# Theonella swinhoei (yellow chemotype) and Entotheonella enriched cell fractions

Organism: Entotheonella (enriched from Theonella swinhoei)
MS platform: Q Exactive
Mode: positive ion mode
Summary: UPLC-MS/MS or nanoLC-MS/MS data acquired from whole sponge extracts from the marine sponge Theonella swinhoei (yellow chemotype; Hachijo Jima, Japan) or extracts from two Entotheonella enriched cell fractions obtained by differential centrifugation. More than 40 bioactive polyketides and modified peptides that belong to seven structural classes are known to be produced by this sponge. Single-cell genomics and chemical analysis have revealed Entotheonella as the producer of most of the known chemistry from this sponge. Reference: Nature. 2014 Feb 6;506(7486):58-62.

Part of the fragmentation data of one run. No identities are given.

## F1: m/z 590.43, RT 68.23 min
MZ;intensity (%)
130.159;17
133.086;37
144.175;11
149.023;55
157.122;53
159.138;8
165.091;9
167.034;7
175.133;99
176.137;12
189.015;7
233.175;33
247.206;20
285.009;8
291.234;19
301.141;36
302.143;7
308.092;7
309.202;7
312.326;7
389.250;8
413.266;100
414.269;35
422.803;10
447.291;9
505.332;11
563.377;10
588.454;9

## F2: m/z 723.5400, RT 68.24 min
MZ;intensity (%)
157.122;47
175.133;100
176.136;11
184.073;17
233.174;45
313.199;12
331.209;14
371.239;10
380.246;11
389.250;41
393.298;11
409.266;14
413.265;33
429.284;10
438.287;16
447.292;56
467.310;15
495.264;10
496.328;14
505.334;53
563.377;48
564.380;13
621.418;52
622.421;14
661.443;10
679.459;51
680.465;16
721.472;46

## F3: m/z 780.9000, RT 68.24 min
MZ;intensity (%)
167.034;16
175.133;100
227.201;10
233.175;49
291.217;10
380.246;8
389.250;24
393.298;29
409.268;9
413.265;15
438.289;13
447.294;34
467.307;13
496.328;13
505.335;30
506.337;10
525.351;13
554.370;11
563.377;38
583.393;10
612.412;10
621.419;39
622.422;11
670.453;8
679.461;41
680.465;17
737.503;44
738.508;16

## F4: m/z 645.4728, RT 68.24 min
MZ;intensity (%)
149.023;100
157.122;38
167.034;9
175.133;81
233.174;33
253.141;19
256.263;39
301.140;9
313.200;9
331.208;18
371.241;9
389.251;50
409.267;9
413.265;35
414.269;9
429.280;10
438.287;19
447.292;57
467.308;10
496.327;21
496.827;9
505.334;70
506.340;19
525.348;8
554.372;9
563.378;52
621.416;70
622.421;19

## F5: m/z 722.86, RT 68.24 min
MZ;intensity (%)
149.023;16
157.122;42
175.133;100
184.073;66
233.175;49
301.141;11
380.245;11
389.251;24
393.297;17
409.267;11
413.265;50
414.269;15
438.288;16
447.292;41
467.307;20
495.263;12
496.328;18
505.334;32
525.353;14
554.370;12
563.377;32
564.381;13
583.392;10
621.419;44
622.421;13
679.460;46
680.461;18
720.494;13

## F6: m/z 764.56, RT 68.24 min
MZ;intensity (%)
167.034;21
175.133;100
176.136;12
184.073;37
227.200;11
233.175;46
247.205;11
389.251;23
393.297;78
394.300;22
409.267;16
438.287;21
438.788;12
447.292;26
467.308;22
496.331;17
496.829;13
505.336;27
525.349;21
554.372;16
563.380;22
612.416;17
621.418;23
622.422;16
679.460;34
680.459;11
737.501;37
738.508;14

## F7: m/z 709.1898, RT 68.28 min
MZ;intensity (%)
149.023;18
157.122;41
159.138;11
173.118;6
175.133;100
176.136;10
184.073;10
227.201;29
228.204;5
233.174;44
234.177;7
251.185;6
278.284;9
291.216;12
309.226;5
316.321;5
320.256;11
367.269;5
389.250;9
413.266;11
447.292;11
505.335;10
563.377;10
621.419;10
679.460;12
706.816;14
707.152;13
707.481;37

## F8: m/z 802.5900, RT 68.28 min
MZ;intensity (%)
167.034;1
171.005;3
175.133;1
189.016;4
301.141;27
302.144;4
413.266;100
414.269;20
737.504;1

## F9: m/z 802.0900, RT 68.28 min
MZ;intensity (%)
167.034;5
168.037;1
171.005;3
175.133;2
189.016;4
233.175;1
301.141;26
302.144;2
413.266;100
414.269;13
563.377;1
621.420;1
737.504;1
795.542;1

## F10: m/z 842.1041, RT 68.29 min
MZ;intensity (%)
117.091;93
149.023;89
157.122;28
175.133;52
233.175;19
313.198;19
331.208;21
389.251;68
390.254;15
447.293;94
448.296;24
487.323;15
505.335;91
506.336;25
561.361;15
563.377;96
564.380;34
621.419;100
622.423;33
679.461;96
680.461;42
737.502;99
738.507;41
795.544;85
796.546;43
840.576;15

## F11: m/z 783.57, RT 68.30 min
MZ;intensity (%)
175.133;23
233.175;9
281.172;4
301.141;10
313.199;5
331.209;6
371.242;4
389.251;17
390.255;5
393.297;100
394.301;29
413.266;47
414.270;13
447.293;21
448.297;5
503.319;3
505.334;20
506.339;4
561.360;4
563.376;21
564.378;7
621.418;22
622.423;7
677.445;3
679.460;19
680.463;8
737.501;17
738.504;7

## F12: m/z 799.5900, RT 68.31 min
MZ;intensity (%)
167.034;100
168.037;9
175.133;17
233.175;10
279.159;4
380.244;2
389.252;7
409.266;4
438.286;6
447.293;10
467.310;4
496.328;6
505.336;8
525.350;2
554.370;2
563.377;9
564.378;2
583.393;4
612.417;2
621.419;13
641.428;2
679.459;11
680.464;4
737.499;11
738.505;5
795.545;13
796.548;9
797.548;19

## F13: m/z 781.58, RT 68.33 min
MZ;intensity (%)
175.133;33
176.136;3
227.200;4
233.174;16
281.172;4
291.216;3
301.141;10
313.197;4
331.208;4
389.250;12
393.297;100
409.266;3
413.266;47
447.292;16
467.309;4
496.329;4
505.334;13
525.352;4
554.371;4
563.376;15
612.414;3
621.418;18
622.422;4
679.460;17
680.466;4
737.502;18
738.505;5
779.521;6

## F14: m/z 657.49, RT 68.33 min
MZ;intensity (%)
149.023;6
157.122;48
159.138;6
175.133;100
176.137;5
227.200;82
228.204;11
233.175;38
234.178;4
251.186;6
291.216;5
301.139;11
309.224;4
313.197;5
331.210;12
367.269;5
389.251;43
413.266;16
429.281;9
447.291;34
448.296;4
503.318;5
505.334;38
506.334;5
563.376;31
564.378;6
621.416;30
655.329;5

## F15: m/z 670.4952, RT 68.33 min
MZ;intensity (%)
149.023;100
150.027;2
157.122;4
167.034;10
175.133;12
176.136;1
227.200;32
233.175;4
285.010;3
299.062;2
313.198;1
331.209;1
355.070;2
359.028;2
360.028;2
361.027;2
389.251;3
413.265;2
446.383;2
447.294;4
448.295;1
505.335;3
506.336;1
563.376;3
564.376;1
621.418;3

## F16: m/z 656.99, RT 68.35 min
MZ;intensity (%)
149.023;7
157.122;43
159.138;8
173.118;6
175.133;100
176.136;10
215.163;5
227.200;55
228.204;7
233.174;38
234.178;5
251.186;5
291.217;7
309.227;6
331.208;4
349.258;4
367.268;6
389.252;12
413.266;9
447.292;17
505.334;15
563.377;17
581.245;7
582.246;5
619.406;4
621.419;18
622.421;6
655.332;8

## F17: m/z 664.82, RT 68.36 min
MZ;intensity (%)
149.023;20
157.122;47
159.138;12
173.117;7
175.133;100
176.137;8
227.200;15
233.174;46
251.185;7
278.283;7
291.217;10
359.028;33
383.141;8
389.251;20
409.266;8
439.203;33
440.206;11
447.292;31
448.296;7
495.266;81
496.268;32
505.333;28
551.329;13
552.330;7
563.377;30
564.383;7
621.418;34
622.422;9

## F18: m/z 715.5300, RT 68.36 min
MZ;intensity (%)
149.023;59
150.027;5
157.122;27
159.138;6
167.034;5
173.117;4
175.133;60
176.137;6
177.054;4
215.164;4
227.200;100
228.204;12
233.175;31
234.178;4
291.216;6
309.227;5
331.209;4
367.269;4
389.251;10
413.266;5
425.309;4
447.294;13
505.335;14
563.377;13
564.380;5
621.418;13
677.438;3
679.461;15

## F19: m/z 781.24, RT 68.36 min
MZ;intensity (%)
167.034;6
175.133;43
227.200;4
233.175;19
291.216;4
301.140;10
380.245;4
389.252;8
393.297;100
409.268;6
413.266;49
438.286;4
447.292;14
496.328;5
496.831;5
505.334;12
525.351;4
554.369;5
563.376;11
583.394;6
621.419;13
622.426;4
670.454;4
679.460;15
680.461;5
737.503;17
738.503;7
779.515;5

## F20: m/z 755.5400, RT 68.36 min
MZ;intensity (%)
157.122;24
175.133;72
233.174;27
313.199;22
331.209;29
371.241;17
389.250;74
390.254;15
413.267;11
429.282;13
447.293;98
448.296;24
487.327;11
503.316;12
505.334;100
506.338;31
545.363;12
561.359;16
563.376;92
564.380;27
619.400;16
621.418;87
622.422;29
677.446;15
679.460;80
680.462;33
737.501;78
738.506;27

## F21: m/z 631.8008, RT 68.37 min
MZ;intensity (%)
133.086;10
149.023;28
157.122;40
158.126;4
159.138;8
173.118;5
175.133;100
176.136;9
227.201;21
228.204;15
233.175;40
234.178;5
241.177;5
242.284;6
244.264;13
247.205;5
251.185;5
291.217;6
301.141;7
309.227;4
389.250;13
413.267;23
414.270;8
422.804;6
447.292;15
505.333;14
563.375;13
621.422;14

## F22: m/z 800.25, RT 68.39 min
MZ;intensity (%)
167.034;100
168.037;11
175.133;19
233.175;8
279.159;4
313.198;1
389.250;5
390.251;1
409.162;1
438.287;2
447.290;5
496.328;2
505.334;5
525.352;2
525.851;2
563.374;6
621.420;7
679.461;9
680.454;1
737.498;8
738.506;2
739.514;1
777.521;1
795.540;8
796.543;2
796.924;1
797.553;7
798.551;5

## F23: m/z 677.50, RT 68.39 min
MZ;intensity (%)
149.023;40
150.027;12
157.122;39
159.138;11
175.133;100
176.136;11
215.164;4
233.175;46
247.205;13
251.185;8
288.289;53
289.292;8
291.230;10
331.210;8
367.267;5
389.250;13
393.299;17
438.290;5
447.293;21
448.295;4
496.327;5
505.334;25
554.370;4
563.375;22
564.378;9
621.418;29
622.421;5
675.501;12

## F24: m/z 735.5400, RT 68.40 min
MZ;intensity (%)
157.122;40
159.138;9
167.034;5
173.117;5
174.992;9
175.133;100
176.136;10
184.073;99
185.077;9
227.200;21
233.175;43
234.178;5
255.232;8
291.216;9
389.251;17
447.292;20
487.327;5
505.335;21
506.338;7
525.345;5
563.375;21
564.378;8
583.391;6
621.419;24
622.422;8
679.459;29
680.464;9
733.548;6

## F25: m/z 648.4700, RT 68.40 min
MZ;intensity (%)
149.023;65
150.027;6
157.122;51
159.138;10
167.034;6
175.133;100
176.137;10
227.200;10
233.175;39
251.184;6
256.263;14
257.136;7
259.242;7
278.284;8
291.216;6
309.226;7
389.251;8
409.266;6
413.264;7
447.292;12
467.307;6
496.328;7
505.333;12
525.351;6
563.377;13
621.419;11
622.423;6
646.500;8

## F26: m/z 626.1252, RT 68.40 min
MZ;intensity (%)
133.086;3
149.023;36
150.027;3
157.122;13
159.138;3
167.034;5
175.133;30
176.137;3
227.200;100
233.175;11
283.262;2
291.215;2
299.062;2
331.208;2
355.069;2
389.251;6
413.265;3
425.826;3
447.293;8
448.300;2
467.308;2
481.817;4
505.335;8
563.376;8
564.378;3
621.418;8
622.422;3
623.423;3

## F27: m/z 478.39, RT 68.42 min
MZ;intensity (%)
102.128;3
106.087;1
115.076;1
116.144;6
117.091;4
130.159;4
131.070;4
133.086;98
134.089;9
149.023;100
150.027;1
167.034;15
177.088;2
177.112;16
223.063;4
225.043;1
227.201;12
299.062;4
355.070;1

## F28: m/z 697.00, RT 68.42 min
MZ;intensity (%)
149.023;52
157.086;20
157.122;27
175.133;67
233.174;31
301.141;32
308.092;42
309.202;21
313.198;17
331.209;25
371.239;16
389.251;64
390.253;14
413.266;100
414.270;32
447.293;80
448.296;21
460.399;15
474.377;19
503.319;13
505.334;73
506.338;19
563.376;66
564.377;20
621.418;61
622.421;21
679.461;58
680.463;19

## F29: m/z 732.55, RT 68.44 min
MZ;intensity (%)
157.122;18
158.126;2
159.138;5
167.034;4
173.117;3
174.992;4
175.133;56
176.136;4
179.106;5
184.073;100
233.175;25
234.177;3
251.184;3
255.232;4
291.216;5
340.357;13
341.305;3
341.360;3
389.251;5
429.282;2
447.293;7
505.335;7
563.376;7
621.416;10
679.459;12
680.462;3
730.001;25
730.506;15

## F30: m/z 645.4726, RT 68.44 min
MZ;intensity (%)
149.023;68
157.122;40
175.133;100
176.136;13
227.200;9
233.175;39
253.142;11
256.263;24
291.216;9
313.198;9
331.210;11
380.246;12
389.250;32
409.267;14
413.266;21
438.287;11
447.293;39
448.295;11
467.309;10
496.328;9
503.318;8
505.334;45
506.338;14
525.350;9
563.377;37
564.380;12
621.418;46
622.419;13

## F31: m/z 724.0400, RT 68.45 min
MZ;intensity (%)
157.122;37
159.138;10
175.133;100
233.175;44
313.198;16
331.209;23
371.241;15
389.250;60
390.255;10
413.266;23
447.292;78
448.296;13
467.309;12
503.319;11
505.334;71
506.338;13
525.348;11
561.360;14
563.376;61
564.380;12
619.405;12
621.418;65
622.422;16
661.447;11
679.459;62
680.466;17
721.474;18
722.474;16

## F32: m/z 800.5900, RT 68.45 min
MZ;intensity (%)
167.034;100
168.037;11
175.133;18
233.174;9
371.241;3
389.250;7
409.266;2
409.767;3
413.263;3
447.294;10
467.307;3
496.326;3
505.335;10
525.352;6
525.853;3
563.373;11
583.397;4
612.412;3
621.417;10
622.424;3
670.958;2
679.460;12
680.463;7
737.497;11
738.505;6
795.544;13
796.542;8
798.551;2

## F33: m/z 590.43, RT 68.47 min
MZ;intensity (%)
130.159;16
133.086;32
144.175;14
149.023;57
157.122;58
159.138;11
165.091;11
167.035;5
175.133;100
176.136;11
177.112;9
189.016;4
233.174;29
247.205;18
285.010;5
291.230;15
301.141;33
302.144;4
312.325;4
321.170;5
367.269;4
413.266;87
414.268;27
422.803;5
447.292;5
505.333;10
563.379;5
588.449;5

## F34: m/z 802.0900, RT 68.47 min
MZ;intensity (%)
167.034;5
168.037;1
171.006;2
175.133;5
189.016;4
233.175;2
301.141;27
302.144;2
413.266;100
414.269;14
621.421;1
679.453;1
795.548;1

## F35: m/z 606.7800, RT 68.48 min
MZ;intensity (%)
133.086;29
149.023;13
157.122;48
159.138;8
173.118;3
175.133;100
176.136;10
177.112;7
215.125;6
217.104;25
227.201;6
233.175;37
234.178;3
251.185;6
265.962;7
285.009;8
291.217;7
309.226;8
313.198;4
367.270;6
389.250;13
413.264;6
447.292;21
448.294;6
467.309;3
505.333;19
563.374;18
604.408;3

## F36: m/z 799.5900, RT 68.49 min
MZ;intensity (%)
167.034;100
168.037;10
175.133;11
233.174;6
279.159;6
389.251;4
438.287;1
447.292;4
496.329;1
505.332;5
506.339;1
563.376;3
621.417;5
679.467;6
680.471;1
737.504;5
738.500;1
795.544;6
796.543;3
797.549;7

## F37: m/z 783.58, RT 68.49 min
MZ;intensity (%)
175.133;21
233.175;10
234.178;2
281.172;4
301.141;12
313.199;4
331.208;6
371.240;3
389.251;18
393.297;100
394.301;28
413.266;48
414.270;10
447.293;21
448.299;7
467.310;3
487.324;3
505.334;22
506.338;5
563.377;24
564.384;6
603.406;2
621.418;22
622.420;8
679.459;17
680.463;6
737.503;21
738.504;7

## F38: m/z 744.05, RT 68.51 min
MZ;intensity (%)
157.122;38
159.138;10
175.133;100
176.136;10
184.073;53
227.200;18
233.175;40
285.008;10
291.217;9
299.061;26
300.063;15
301.141;18
355.281;11
359.028;12
389.250;21
413.266;65
414.270;22
447.293;26
505.334;25
525.350;9
563.376;25
564.383;11
621.418;29
622.421;10
679.460;31
680.464;10
737.503;29
738.507;14

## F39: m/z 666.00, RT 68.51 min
MZ;intensity (%)
149.023;15
157.122;39
175.133;100
176.136;12
227.200;10
233.174;42
285.010;14
291.216;11
313.199;17
331.208;19
359.028;53
360.029;12
371.241;14
389.251;60
438.287;13
439.204;16
447.292;72
495.265;30
496.268;21
505.335;59
506.335;13
545.367;11
561.361;13
563.377;52
564.380;14
621.418;46
663.451;11
664.452;11

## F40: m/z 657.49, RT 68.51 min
MZ;intensity (%)
149.024;18
157.122;45
159.138;10
175.133;100
176.137;10
177.112;4
227.200;74
228.203;10
233.174;40
234.178;4
251.186;4
291.216;10
309.228;4
331.208;5
367.269;8
389.251;25
390.255;4
413.267;16
414.271;3
447.292;23
448.298;5
505.336;26
506.338;4
563.376;27
582.236;3
619.399;4
621.419;30
655.336;11

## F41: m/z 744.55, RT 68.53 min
MZ;intensity (%)
157.122;39
159.138;13
175.133;98
184.073;100
227.201;24
233.174;43
285.009;15
299.062;23
300.061;13
301.141;18
355.281;14
359.026;15
389.251;25
409.268;12
413.266;76
414.270;26
438.289;12
447.292;39
496.329;14
505.334;27
506.339;12
525.351;12
563.377;26
621.418;30
679.459;36
680.462;17
737.502;37
738.504;18

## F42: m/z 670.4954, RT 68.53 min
MZ;intensity (%)
149.023;100
150.027;2
157.122;5
167.034;11
175.133;11
225.042;2
227.200;45
233.174;5
285.009;4
299.062;3
331.208;2
355.069;3
359.029;4
360.028;3
361.027;3
371.238;1
389.250;3
413.265;2
446.387;3
447.293;4
505.334;5
563.377;3
621.420;3
622.425;2

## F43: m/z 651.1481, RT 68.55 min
MZ;intensity (%)
147.065;6
149.023;14
157.122;42
158.125;7
159.138;10
171.138;5
173.117;5
175.076;4
175.133;100
176.136;12
227.200;6
233.175;39
251.185;5
263.082;10
264.267;5
291.217;8
309.227;6
349.258;4
359.028;5
367.268;6
389.250;7
413.264;5
447.292;8
505.336;11
506.336;4
563.377;8
621.420;11
649.417;7

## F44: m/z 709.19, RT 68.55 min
MZ;intensity (%)
149.023;13
157.122;38
158.126;5
159.138;10
173.117;5
175.133;100
176.136;11
184.073;10
227.200;26
233.174;45
234.177;6
251.185;6
278.284;7
291.216;10
309.227;5
320.256;11
367.268;5
389.250;7
413.266;11
447.292;9
505.333;10
563.376;11
621.417;10
679.461;12
680.458;4
706.816;16
707.153;13
707.483;41

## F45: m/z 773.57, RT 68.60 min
MZ;intensity (%)
173.118;6
175.133;91
176.136;10
184.073;19
189.016;6
233.175;45
234.178;6
291.216;9
299.060;6
301.140;29
367.268;6
383.204;70
383.310;11
384.208;14
389.251;16
413.266;100
414.270;41
415.272;7
447.293;18
505.333;18
563.374;19
621.419;22
622.422;6
679.461;24
680.464;10
737.500;20
738.502;8
771.486;27

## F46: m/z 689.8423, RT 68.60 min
MZ;intensity (%)
149.023;100
150.027;11
157.122;30
159.138;7
167.034;15
175.133;73
176.136;8
184.073;4
227.200;7
233.175;33
251.185;4
291.216;6
301.141;25
331.209;5
371.241;4
389.250;17
413.266;45
414.269;7
447.293;20
505.334;17
563.377;15
564.381;5
621.419;18
622.422;6
679.460;17
680.463;6
687.474;9
687.805;4

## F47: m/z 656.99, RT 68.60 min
MZ;intensity (%)
149.023;14
157.122;44
158.126;5
159.138;10
173.117;5
175.133;100
176.136;11
215.164;5
227.200;67
228.204;8
233.175;38
234.178;6
251.186;7
291.216;8
301.142;5
309.226;6
367.269;6
389.250;17
413.266;16
447.293;22
505.334;20
563.377;21
564.377;5
581.245;5
582.244;5
621.417;22
622.418;5
655.334;8

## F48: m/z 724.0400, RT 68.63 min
MZ;intensity (%)
157.122;44
175.133;100
176.136;11
233.175;44
313.199;17
331.209;18
371.241;12
389.250;55
413.266;20
429.282;12
438.286;10
447.293;71
467.307;11
487.324;10
503.322;10
505.334;66
506.337;12
525.350;11
561.359;12
563.376;65
564.381;15
621.419;62
622.422;15
677.443;10
679.460;64
680.461;15
721.474;16
722.475;14

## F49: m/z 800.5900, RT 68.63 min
MZ;intensity (%)
167.034;100
168.037;11
175.133;23
233.174;11
279.158;4
389.249;6
409.267;4
438.286;2
447.294;7
448.294;2
467.807;3
496.330;4
505.334;8
506.338;2
554.371;2
554.872;2
563.375;9
564.375;2
583.390;2
621.417;10
622.421;5
679.462;10
680.462;4
737.502;11
738.509;6
795.542;11
796.547;4
798.551;2

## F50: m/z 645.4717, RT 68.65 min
MZ;intensity (%)
149.023;72
157.122;42
159.138;5
175.133;100
176.136;10
227.200;10
233.175;41
256.264;16
291.216;9
331.208;8
380.245;12
389.249;29
409.264;9
413.265;13
429.280;8
438.287;11
447.293;36
448.295;10
467.309;10
487.323;8
505.334;41
506.337;8
525.353;5
563.377;33
564.377;5
621.418;43
622.417;14
642.942;9

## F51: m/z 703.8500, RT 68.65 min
MZ;intensity (%)
149.023;74
150.027;13
157.122;31
159.138;8
175.133;79
176.137;8
227.201;14
233.175;35
291.216;8
312.326;100
313.197;6
313.329;23
331.208;9
389.250;22
438.287;6
447.293;36
448.299;9
467.306;8
496.327;9
505.335;33
506.338;8
525.353;8
563.377;31
564.379;9
621.419;39
622.421;12
679.459;38
680.463;17
